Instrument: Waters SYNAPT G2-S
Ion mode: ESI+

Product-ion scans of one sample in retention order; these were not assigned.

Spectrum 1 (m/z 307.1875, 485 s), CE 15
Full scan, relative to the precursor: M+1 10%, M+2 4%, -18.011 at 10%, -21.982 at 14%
<peaks>
109.102|46
122.072|63
156.076|80
156.892|68
162.965|37
185.067|100
202.816|46
209.876|41
211.835|44
253.100|73
307.185|34
</peaks>

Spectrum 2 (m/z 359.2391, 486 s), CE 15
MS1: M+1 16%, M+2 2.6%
<peaks>
127.033|1
139.943|2
147.836|2
158.022|1
174.959|1
205.993|1
214.993|2
220.109|1
222.163|1
225.792|2
245.848|1
248.094|1
256.830|3
258.712|1
291.048|2
291.836|1
306.896|1
329.319|2
341.259|2
353.940|1
357.365|1
359.239|100
</peaks>

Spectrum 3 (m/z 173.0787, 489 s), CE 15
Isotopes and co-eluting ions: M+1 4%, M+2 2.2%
<peaks>
100.954|42
115.055|53
117.071|89
129.038|39
131.057|42
131.073|56
134.070|100
145.082|58
</peaks>

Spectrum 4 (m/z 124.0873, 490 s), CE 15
<peaks>
100.070|88
102.996|50
108.949|100
108.963|62
111.869|50
112.069|65
112.077|38
113.050|50
114.905|73
122.058|92
</peaks>

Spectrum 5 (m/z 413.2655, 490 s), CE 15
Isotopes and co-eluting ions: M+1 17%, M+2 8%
<peaks>
121.904|62
122.006|38
124.834|47
125.096|36
148.984|87
213.114|47
217.083|60
225.782|53
255.128|40
256.061|51
261.980|45
267.094|47
270.076|45
277.150|36
280.821|51
311.143|51
314.846|64
315.855|49
323.274|49
369.228|55
387.224|55
410.918|100
</peaks>

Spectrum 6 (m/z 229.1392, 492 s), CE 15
<peaks>
123.046|43
132.964|68
148.087|64
149.142|32
161.037|32
161.105|49
168.053|62
173.082|30
186.093|100
189.114|51
213.241|74
</peaks>

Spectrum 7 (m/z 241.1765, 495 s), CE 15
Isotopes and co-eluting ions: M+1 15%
<peaks>
102.054|56
117.980|43
182.895|41
186.134|46
187.050|100
189.113|50
217.168|37
</peaks>

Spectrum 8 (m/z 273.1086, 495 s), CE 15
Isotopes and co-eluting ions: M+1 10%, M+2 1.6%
<peaks>
146.096|71
148.075|61
157.092|48
169.994|100
198.143|61
203.985|52
217.054|71
232.086|61
240.150|45
</peaks>

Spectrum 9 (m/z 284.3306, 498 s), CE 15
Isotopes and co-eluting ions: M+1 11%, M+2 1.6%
<peaks>
114.012|9
119.937|13
129.867|15
140.927|9
160.051|15
163.145|10
170.086|9
171.064|14
180.134|8
182.093|10
216.833|12
217.142|13
217.244|9
225.169|13
227.074|10
228.088|10
250.836|14
260.892|14
263.853|13
265.259|11
280.924|11
284.330|100
</peaks>

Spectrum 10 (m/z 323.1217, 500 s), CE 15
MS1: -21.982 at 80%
<peaks>
118.872|15
137.093|15
138.993|16
145.099|18
151.055|13
152.061|100
153.066|48
173.077|26
186.218|16
215.022|17
227.086|22
229.100|56
233.022|32
233.034|18
243.884|24
249.935|53
250.043|15
251.038|32
251.048|64
279.118|16
283.310|15
304.855|16
</peaks>

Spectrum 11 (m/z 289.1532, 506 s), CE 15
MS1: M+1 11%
<peaks>
111.955|43
114.136|40
123.894|66
126.067|67
127.155|55
128.065|55
130.963|45
143.870|46
144.838|42
145.146|42
146.098|46
150.127|40
157.871|52
164.973|42
174.058|100
188.846|43
213.878|45
254.985|43
259.915|42
274.163|45
276.947|46
289.157|91
</peaks>

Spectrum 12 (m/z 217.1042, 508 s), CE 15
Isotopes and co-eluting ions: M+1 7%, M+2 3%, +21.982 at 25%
<peaks>
106.042|46
137.111|54
146.082|37
147.093|100
149.095|25
150.039|47
160.086|26
171.079|26
178.074|50
178.081|36
191.071|25
202.136|39
</peaks>

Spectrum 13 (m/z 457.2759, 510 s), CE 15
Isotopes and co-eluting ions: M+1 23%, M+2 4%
<peaks>
157.896|2
181.110|1
182.010|1
186.171|1
190.773|1
214.838|1
233.009|1
297.128|1
312.097|1
313.163|1
322.985|1
324.092|1
330.379|1
365.033|2
369.061|1
405.340|1
405.937|2
408.081|1
424.715|1
437.829|1
455.055|1
457.276|100
</peaks>

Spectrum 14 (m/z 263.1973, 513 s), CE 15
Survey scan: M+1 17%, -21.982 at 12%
<peaks>
107.088|100
117.068|59
132.045|47
156.093|78
196.108|50
232.112|94
237.060|47
263.199|53
</peaks>

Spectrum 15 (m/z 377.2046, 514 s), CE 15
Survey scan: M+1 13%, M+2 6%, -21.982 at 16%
<peaks>
109.064|28
134.052|34
136.148|31
142.849|27
149.993|32
155.055|38
171.040|28
185.100|26
195.857|25
195.943|25
216.045|33
241.280|26
244.095|41
246.007|28
266.963|26
279.166|34
284.767|25
293.977|26
311.844|26
347.763|34
367.672|26
377.208|100
</peaks>

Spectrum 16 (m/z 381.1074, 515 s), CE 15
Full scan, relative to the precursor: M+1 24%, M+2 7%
<peaks>
144.113|45
160.188|45
182.069|63
184.890|81
186.050|53
193.929|55
195.854|40
196.857|38
201.149|45
269.117|100
293.857|74
317.079|45
320.696|47
327.737|60
341.118|70
341.211|72
345.681|45
354.384|43
360.212|98
366.202|51
367.140|40
375.706|47
</peaks>

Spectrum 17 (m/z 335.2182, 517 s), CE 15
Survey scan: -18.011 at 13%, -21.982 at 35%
<peaks>
115.965|38
126.999|100
173.082|52
175.099|43
176.009|48
176.983|45
184.889|52
204.135|45
221.008|40
290.119|50
293.026|38
293.140|65
335.221|88
</peaks>

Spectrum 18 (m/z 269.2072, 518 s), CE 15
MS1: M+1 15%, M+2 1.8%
<peaks>
103.053|67
113.960|70
114.857|72
114.936|98
131.160|54
135.837|63
146.096|98
159.061|57
162.186|78
166.113|70
168.004|98
173.030|52
177.139|59
181.153|54
192.842|52
205.052|67
205.845|54
210.863|61
211.099|52
228.116|100
252.964|61
254.074|57
</peaks>

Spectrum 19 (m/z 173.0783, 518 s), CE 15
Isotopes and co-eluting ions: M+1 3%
<peaks>
116.063|33
133.064|39
145.103|59
146.094|34
146.117|80
157.044|23
159.091|100
</peaks>

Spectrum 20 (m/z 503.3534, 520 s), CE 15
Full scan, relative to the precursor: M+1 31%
<peaks>
123.079|27
164.934|26
176.116|13
184.892|75
244.086|19
266.873|24
278.786|15
283.026|14
304.857|13
315.184|45
317.712|25
344.157|21
360.999|37
364.815|15
440.793|15
457.726|47
460.934|22
462.188|25
503.352|100
</peaks>

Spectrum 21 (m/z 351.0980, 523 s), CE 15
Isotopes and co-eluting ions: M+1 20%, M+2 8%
<peaks>
127.003|46
148.086|54
159.087|83
160.086|46
177.123|41
193.076|100
215.961|76
222.099|59
231.123|71
270.241|56
298.057|44
324.204|95
</peaks>

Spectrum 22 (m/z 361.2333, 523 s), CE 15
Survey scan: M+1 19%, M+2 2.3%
<peaks>
124.082|29
159.120|100
161.132|64
161.880|40
168.066|55
196.972|49
203.065|49
224.028|58
241.033|80
284.130|91
290.155|67
304.113|42
314.922|49
323.221|33
353.154|44
361.230|21
361.236|59
</peaks>

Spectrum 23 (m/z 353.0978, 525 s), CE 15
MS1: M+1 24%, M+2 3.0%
<peaks>
144.042|58
154.967|67
249.193|64
250.934|100
295.157|100
311.130|61
326.339|58
334.177|58
338.334|79
</peaks>

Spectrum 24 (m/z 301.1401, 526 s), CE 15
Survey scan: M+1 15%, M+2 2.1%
<peaks>
101.980|25
113.883|24
125.857|20
129.118|20
129.980|26
133.900|22
135.144|22
161.178|23
168.904|22
195.040|20
215.071|22
225.771|31
230.021|46
230.871|24
239.897|22
250.139|25
251.094|20
256.834|22
260.969|28
282.697|22
289.311|31
301.142|100
</peaks>

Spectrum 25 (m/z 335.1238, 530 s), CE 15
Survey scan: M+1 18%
<peaks>
122.048|57
123.958|79
142.148|79
149.097|61
149.900|74
191.045|90
192.188|64
214.015|57
241.894|69
253.843|74
259.152|67
262.759|62
266.199|67
271.745|92
274.005|77
287.871|64
292.848|80
298.865|66
301.218|100
303.017|64
322.370|90
327.270|62
</peaks>

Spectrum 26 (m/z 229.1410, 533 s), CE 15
<peaks>
101.034|75
109.005|39
115.052|64
134.047|61
143.063|49
144.930|89
174.125|63
229.141|100
</peaks>

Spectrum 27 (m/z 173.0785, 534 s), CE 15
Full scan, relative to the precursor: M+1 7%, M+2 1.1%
<peaks>
102.890|28
106.865|36
116.096|61
117.137|30
119.868|30
121.031|33
130.064|54
133.089|38
137.962|38
140.949|61
146.820|37
151.895|33
152.988|29
155.057|38
155.904|55
155.935|34
156.815|61
157.111|28
160.867|100
163.884|28
168.907|28
171.152|53
</peaks>

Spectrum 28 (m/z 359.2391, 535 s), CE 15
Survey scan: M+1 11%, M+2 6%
<peaks>
105.090|10
167.006|9
204.174|7
211.012|4
246.104|5
255.114|6
261.852|7
269.228|12
278.790|7
294.924|5
299.019|5
300.884|9
319.221|10
322.661|5
346.138|4
349.421|4
359.239|100
</peaks>

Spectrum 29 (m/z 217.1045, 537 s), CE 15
<peaks>
115.056|43
124.088|100
135.092|48
143.073|58
143.083|60
144.074|45
146.060|38
157.039|50
184.036|38
190.098|75
190.797|65
</peaks>

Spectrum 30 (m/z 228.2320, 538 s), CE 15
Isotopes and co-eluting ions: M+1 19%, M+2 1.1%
<peaks>
106.103|60
106.983|47
107.057|36
110.969|27
115.055|32
126.051|82
133.160|53
147.927|33
149.175|76
158.849|27
161.191|38
168.958|27
174.839|33
177.094|53
177.125|34
184.110|44
196.132|100
214.021|33
221.152|33
225.149|33
226.110|34
228.232|66
</peaks>

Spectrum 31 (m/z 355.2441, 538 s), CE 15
<peaks>
153.998|17
155.972|23
181.095|18
181.778|9
184.888|10
185.116|12
187.034|11
195.059|11
202.108|21
203.174|9
208.098|28
216.074|9
218.924|16
227.221|9
239.819|11
265.124|12
272.245|13
282.137|37
312.264|13
314.090|17
320.345|12
355.245|100
</peaks>

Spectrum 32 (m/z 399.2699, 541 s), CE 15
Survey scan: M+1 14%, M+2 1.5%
<peaks>
105.034|42
151.110|33
184.888|87
187.973|33
204.983|33
266.107|53
283.260|67
283.875|100
295.173|38
340.347|69
341.148|38
342.210|38
343.224|71
360.074|33
384.267|53
</peaks>

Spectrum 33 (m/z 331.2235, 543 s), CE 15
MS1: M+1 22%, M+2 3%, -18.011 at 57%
<peaks>
114.122|42
119.066|100
126.127|48
140.008|36
146.995|35
149.836|37
153.057|90
157.812|54
171.124|37
175.904|39
201.197|37
232.761|35
235.980|64
240.269|35
244.270|51
252.770|38
276.130|51
284.813|35
292.942|45
295.100|36
300.267|45
331.221|64
</peaks>

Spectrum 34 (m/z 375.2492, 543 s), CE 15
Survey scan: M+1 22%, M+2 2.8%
<peaks>
145.101|2
163.087|2
164.874|3
180.909|2
184.887|2
186.889|2
204.171|3
220.037|2
244.186|2
249.114|2
262.863|2
265.989|2
291.248|3
305.160|2
307.310|2
314.807|3
319.759|3
335.194|2
343.222|2
346.818|2
350.147|2
375.249|100
</peaks>

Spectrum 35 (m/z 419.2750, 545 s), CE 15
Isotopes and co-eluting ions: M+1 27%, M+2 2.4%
<peaks>
117.071|7
146.981|4
154.968|5
159.120|6
178.095|9
183.995|9
226.885|4
252.253|5
253.012|4
281.076|4
293.132|21
304.669|4
321.136|4
345.183|5
349.235|8
351.163|4
354.673|8
372.764|4
419.275|100
</peaks>

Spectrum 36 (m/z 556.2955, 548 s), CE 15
<peaks>
184.888|100
184.893|39
216.838|34
216.919|30
219.109|33
226.952|31
244.843|28
292.959|27
299.124|38
310.835|27
328.874|31
334.174|38
344.854|27
358.237|61
362.952|51
373.232|28
438.210|40
454.897|34
456.016|28
494.696|31
541.347|28
556.302|50
</peaks>

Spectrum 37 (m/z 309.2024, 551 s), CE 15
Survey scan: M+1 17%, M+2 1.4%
<peaks>
108.045|100
149.011|68
162.938|52
176.109|52
215.180|65
230.080|48
241.134|81
243.130|68
</peaks>

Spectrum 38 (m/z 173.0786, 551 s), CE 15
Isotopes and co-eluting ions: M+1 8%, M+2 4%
<peaks>
118.066|32
129.071|28
130.068|70
146.071|34
149.108|100
173.079|50
</peaks>

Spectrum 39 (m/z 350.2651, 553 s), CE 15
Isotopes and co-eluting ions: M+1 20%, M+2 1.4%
<peaks>
115.057|18
121.077|30
134.058|32
137.041|38
144.100|38
148.088|100
184.887|30
188.013|16
199.086|20
215.091|33
216.838|23
242.844|20
254.042|22
281.171|20
292.073|16
292.158|18
292.194|23
333.292|23
</peaks>

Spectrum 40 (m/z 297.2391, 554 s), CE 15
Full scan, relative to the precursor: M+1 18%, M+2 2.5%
<peaks>
113.880|26
116.052|22
118.977|21
149.058|37
159.005|30
168.826|26
181.018|26
184.210|20
197.104|21
239.961|23
243.990|21
250.094|26
250.914|31
254.793|22
255.157|20
266.141|33
269.926|32
275.750|34
290.298|34
291.014|26
292.986|22
297.238|100
</peaks>

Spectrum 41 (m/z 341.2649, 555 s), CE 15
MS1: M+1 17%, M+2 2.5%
<peaks>
112.847|4
122.159|4
132.010|5
155.181|3
168.211|3
178.969|7
199.076|5
219.835|3
236.996|3
240.232|7
258.079|3
291.292|3
293.044|3
297.179|6
298.159|7
301.142|3
309.125|4
332.072|5
341.264|100
</peaks>

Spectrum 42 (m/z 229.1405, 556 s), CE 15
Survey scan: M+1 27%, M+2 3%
<peaks>
100.958|21
102.093|26
107.060|33
133.067|28
133.076|46
134.082|22
147.091|30
148.088|27
149.079|100
155.028|39
168.081|25
186.101|21
188.024|24
198.135|16
</peaks>

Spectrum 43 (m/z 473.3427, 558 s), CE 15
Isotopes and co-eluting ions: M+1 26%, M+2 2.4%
<peaks>
131.971|1
198.128|1
217.044|1
222.194|1
223.937|1
243.286|1
269.739|1
329.981|1
335.110|1
337.827|1
363.290|1
366.743|1
376.891|1
378.104|1
393.828|1
399.286|1
410.720|1
419.127|1
444.501|1
445.031|1
467.201|1
473.343|100
</peaks>

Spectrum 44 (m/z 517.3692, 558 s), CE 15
<peaks>
139.974|3
161.022|3
216.007|4
237.038|3
240.023|2
259.880|2
262.943|6
285.841|2
297.237|3
302.120|3
314.815|3
316.813|4
321.214|2
358.386|3
401.270|3
444.142|3
478.493|3
481.289|3
498.299|3
501.508|3
510.348|3
517.369|100
</peaks>

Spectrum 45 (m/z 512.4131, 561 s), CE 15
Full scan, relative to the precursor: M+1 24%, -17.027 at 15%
<peaks>
106.953|31
126.973|31
135.003|35
139.075|100
154.968|56
158.962|31
174.997|56
180.985|31
200.868|41
202.056|75
226.946|56
252.877|58
299.192|90
309.086|31
321.003|50
328.036|38
380.092|31
384.767|33
389.114|50
426.807|46
473.110|58
480.431|40
</peaks>

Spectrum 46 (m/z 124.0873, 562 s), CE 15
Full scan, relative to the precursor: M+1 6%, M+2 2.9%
<peaks>
100.057|100
105.989|41
108.916|43
109.033|35
116.892|37
122.098|33
124.090|78
</peaks>

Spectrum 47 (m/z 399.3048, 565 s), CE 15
<peaks>
120.000|3
128.955|3
131.087|2
198.949|3
204.895|2
215.124|2
248.906|3
275.195|2
284.265|5
284.840|2
295.964|3
308.263|3
311.296|2
327.251|4
330.136|2
339.143|3
356.200|3
361.238|3
377.382|2
382.033|4
396.677|3
399.304|100
</peaks>

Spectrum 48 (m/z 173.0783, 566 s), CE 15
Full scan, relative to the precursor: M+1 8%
<peaks>
108.048|74
108.144|41
117.059|100
120.972|71
130.065|44
131.933|88
132.055|79
132.083|47
134.840|47
134.855|56
137.012|56
144.081|62
148.965|44
152.200|62
157.125|44
159.101|82
162.830|44
165.796|59
167.976|82
168.059|71
</peaks>

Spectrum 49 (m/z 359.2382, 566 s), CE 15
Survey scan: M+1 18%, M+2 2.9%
<peaks>
103.129|4
128.063|4
175.986|5
184.887|8
186.916|6
213.106|3
217.800|6
218.938|3
224.028|5
224.035|3
225.741|6
251.219|3
257.263|3
268.296|5
283.241|3
286.169|3
286.897|7
306.775|4
337.058|3
344.147|4
348.735|3
359.240|100
</peaks>

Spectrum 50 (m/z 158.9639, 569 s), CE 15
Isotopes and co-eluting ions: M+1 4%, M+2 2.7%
<peaks>
122.084|25
143.047|26
143.076|100
147.083|33
157.090|37
</peaks>

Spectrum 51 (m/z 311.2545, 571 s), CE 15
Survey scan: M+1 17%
<peaks>
105.124|7
117.054|4
130.049|4
131.065|5
132.833|4
137.126|9
137.885|7
142.992|5
161.107|4
163.132|5
169.055|4
177.198|6
204.158|4
216.196|5
217.975|4
233.907|4
238.121|4
253.992|6
261.291|4
262.146|4
279.706|6
311.256|100
</peaks>

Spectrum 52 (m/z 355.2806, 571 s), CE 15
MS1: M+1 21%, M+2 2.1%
<peaks>
106.066|2
129.029|1
172.121|1
173.094|3
217.985|1
254.864|1
257.096|1
262.980|2
267.215|1
280.939|2
281.901|2
288.151|2
291.235|2
313.908|1
319.087|4
320.171|3
324.978|2
327.212|1
331.314|1
331.396|3
340.182|2
355.280|100
</peaks>

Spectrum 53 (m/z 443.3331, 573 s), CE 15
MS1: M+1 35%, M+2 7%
<peaks>
149.096|11
173.017|13
174.015|9
184.892|9
213.012|13
225.890|17
234.979|8
242.924|11
299.934|9
401.222|16
437.314|13
443.327|46
443.337|100
</peaks>

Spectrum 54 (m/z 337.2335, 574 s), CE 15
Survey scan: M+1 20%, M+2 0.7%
<peaks>
125.089|60
156.148|66
159.802|81
184.890|87
190.157|88
197.901|59
217.116|62
221.749|50
231.064|72
245.745|48
256.249|55
278.277|66
279.071|48
284.804|83
286.766|72
291.191|69
322.226|52
322.300|55
325.253|97
329.743|66
330.325|100
337.233|71
</peaks>

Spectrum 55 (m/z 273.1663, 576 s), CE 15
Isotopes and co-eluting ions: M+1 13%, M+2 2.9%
<peaks>
105.067|44
106.039|29
114.034|41
120.081|44
121.102|27
123.091|68
130.065|25
131.042|27
140.106|56
155.071|27
176.144|100
187.122|25
191.097|46
201.138|37
217.064|25
217.112|58
235.120|32
273.163|35
273.169|65
</peaks>

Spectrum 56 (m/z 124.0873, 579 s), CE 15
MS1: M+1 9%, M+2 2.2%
<peaks>
124.088|100
</peaks>

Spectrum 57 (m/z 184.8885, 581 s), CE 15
<peaks>
121.050|35
130.066|80
147.081|100
147.092|92
154.066|45
161.084|85
</peaks>

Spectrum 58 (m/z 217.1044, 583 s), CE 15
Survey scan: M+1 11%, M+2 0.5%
<peaks>
104.049|59
105.046|44
121.076|47
122.084|65
123.096|56
124.140|75
127.981|53
129.914|59
135.117|81
143.071|66
146.096|97
148.050|100
150.100|81
161.084|94
184.861|71
187.162|59
217.107|44
</peaks>

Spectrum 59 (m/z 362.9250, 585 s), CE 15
<peaks>
170.944|44
174.127|44
179.988|56
184.893|67
186.897|35
222.904|58
226.952|98
230.070|35
239.230|56
268.007|72
312.008|58
325.265|65
325.932|44
334.317|53
336.684|100
</peaks>

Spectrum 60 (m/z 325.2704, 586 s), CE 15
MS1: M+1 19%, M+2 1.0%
<peaks>
116.015|14
121.949|12
126.965|12
133.133|16
133.145|14
141.858|12
155.850|23
183.929|12
186.779|11
191.045|11
193.090|11
204.190|23
227.961|12
229.101|18
240.202|20
258.138|18
285.302|12
292.089|14
294.095|20
294.882|13
305.154|12
325.271|100
</peaks>
